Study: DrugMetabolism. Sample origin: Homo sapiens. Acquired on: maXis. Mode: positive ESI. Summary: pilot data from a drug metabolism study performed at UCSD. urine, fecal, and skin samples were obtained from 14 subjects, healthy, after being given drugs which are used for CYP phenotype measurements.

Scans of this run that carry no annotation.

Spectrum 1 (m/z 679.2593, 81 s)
337.103,41
338.097,5
338.121,6
365.136,100
366.140,34
508.935,4

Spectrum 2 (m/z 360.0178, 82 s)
86.092,4
105.029,7
163.073,100
164.076,12
180.106,4
215.020,5
232.076,7
250.084,4
282.020,5
331.893,4

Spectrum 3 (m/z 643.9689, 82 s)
149.058,100
288.989,16
315.130,21
317.136,17
330.012,16
332.181,17
337.102,37
340.292,15
365.141,17
503.020,16
538.409,23
562.453,28
595.262,16
637.978,21

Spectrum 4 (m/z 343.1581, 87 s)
105.030,37
111.048,7
129.049,5
148.112,6
163.074,100
164.074,6
164.169,5
242.093,5
264.003,5
264.059,5
265.104,6
309.029,6
321.145,8
341.275,11

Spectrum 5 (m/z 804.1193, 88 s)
181.083,15
183.062,5
183.098,100
184.103,9
185.107,5
336.856,7
436.172,5
439.393,6
444.027,5
454.498,8
593.037,7
644.005,26
658.276,6
690.163,8

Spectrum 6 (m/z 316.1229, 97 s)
105.030,10
149.057,100
150.061,11

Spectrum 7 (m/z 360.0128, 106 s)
87.040,7
105.027,12
123.039,6
152.056,6
163.075,100
164.077,26
185.035,8
226.074,8
245.111,6
284.930,8
312.028,7
328.149,9
331.020,6
358.187,6

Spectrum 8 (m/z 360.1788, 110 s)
109.102,8
163.073,100
164.074,26
164.935,13
187.043,7
233.003,8
234.090,9
241.202,10
244.974,9
250.091,11
257.938,9
282.077,8
290.920,8
341.895,7

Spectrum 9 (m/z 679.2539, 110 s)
337.105,62
338.112,4
365.137,100
366.141,25
581.223,4
622.027,5

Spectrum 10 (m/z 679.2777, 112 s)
337.105,39
338.106,13
365.136,100
366.140,18
367.139,6

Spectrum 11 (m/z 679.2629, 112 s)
337.105,82
338.113,8
365.136,100
366.137,21

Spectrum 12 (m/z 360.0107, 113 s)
105.027,5
114.084,6
151.096,7
163.073,100
164.077,30
203.002,5
245.113,6
266.140,6
281.056,5
287.142,7
317.071,7
339.165,7
345.114,6
358.157,11

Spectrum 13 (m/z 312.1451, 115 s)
105.031,8
149.057,100
173.092,5
195.061,11
196.093,4
209.114,5
210.032,4
211.107,6
239.075,6
273.892,6
275.203,5

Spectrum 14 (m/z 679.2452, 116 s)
185.081,5
337.107,87
338.109,19
343.820,4
365.138,100
366.139,21
367.136,4
487.154,5
494.502,4
676.240,4

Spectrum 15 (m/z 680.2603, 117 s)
337.104,73
338.092,9
365.137,100
366.139,31
367.146,6
568.185,4

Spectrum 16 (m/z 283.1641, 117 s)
111.076,8
129.052,7
161.993,7
183.112,25
186.115,9
208.141,9
215.048,7
220.906,7
225.105,6
239.150,6
247.128,8
259.137,10
265.149,13
283.167,100

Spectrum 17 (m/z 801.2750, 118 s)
238.067,30
340.101,18
370.967,11
400.123,67
401.128,12
418.142,12
436.135,9
621.216,100
621.345,10
622.176,10
622.212,15
644.009,11
685.817,11
724.662,9

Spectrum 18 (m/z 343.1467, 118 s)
105.028,15
148.079,5
149.058,5
163.074,100
164.082,13
187.150,4
212.969,5
229.068,5
273.979,6
283.025,9
313.769,4
326.135,5
333.125,4
341.141,5

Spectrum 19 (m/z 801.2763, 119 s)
204.094,18
238.067,10
298.091,9
340.112,8
400.124,73
401.123,12
418.137,24
621.212,100
622.021,7
622.068,8
622.217,29
623.228,13
644.008,12
709.268,9

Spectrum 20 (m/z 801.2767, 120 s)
134.058,11
178.052,11
204.090,19
238.071,17
298.102,11
340.098,13
358.124,13
400.124,91
401.125,23
621.213,100
622.026,15
622.226,34
623.224,18
643.999,11

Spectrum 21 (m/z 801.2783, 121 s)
178.050,12
204.089,22
238.069,19
280.081,18
337.108,8
340.093,12
400.123,97
401.128,26
418.134,18
603.219,8
621.213,100
622.218,40
623.226,16
644.020,13

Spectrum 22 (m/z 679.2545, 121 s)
337.105,47
338.107,5
365.135,100
366.144,32
367.144,8

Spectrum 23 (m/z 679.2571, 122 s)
337.104,32
338.111,17
365.136,100
366.139,27

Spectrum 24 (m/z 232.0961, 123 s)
105.026,17
128.943,13
163.076,16
181.096,15
187.146,11
194.977,14
202.045,9
204.127,12
206.035,14
209.067,9
210.042,19
215.099,15
222.882,15
232.098,100

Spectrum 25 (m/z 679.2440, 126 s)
337.103,49
338.107,11
365.138,100
366.140,20
367.139,7

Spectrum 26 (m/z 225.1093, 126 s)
121.026,6
144.963,6
144.999,7
156.076,8
168.051,6
179.069,7
184.999,6
204.037,6
207.114,13
207.152,6
212.080,7
212.984,6
219.992,9
225.109,100

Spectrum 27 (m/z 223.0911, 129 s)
83.046,11
84.076,11
131.971,10
139.033,8
149.059,20
173.138,9
179.065,7
182.985,7
199.099,10
201.093,12
205.082,7
206.084,5
207.137,8
223.094,100

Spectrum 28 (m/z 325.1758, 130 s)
89.053,4
127.038,4
148.083,3
177.142,4
187.123,4
189.103,3
207.110,17
208.112,4
224.107,3
225.121,6
264.057,3
309.110,5
323.136,6
325.175,100

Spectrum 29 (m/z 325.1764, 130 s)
84.967,1
155.059,1
207.114,14
208.116,2
220.118,1
225.137,2
280.133,1
308.155,1
314.116,1
314.910,1
315.139,1
323.109,2
323.154,1
325.175,100

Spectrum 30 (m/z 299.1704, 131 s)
87.042,8
89.055,26
107.066,11
133.083,41
134.086,12
149.070,8
224.098,9
255.058,12
278.056,8
281.112,9
281.141,13
283.174,100
284.177,14
299.174,44
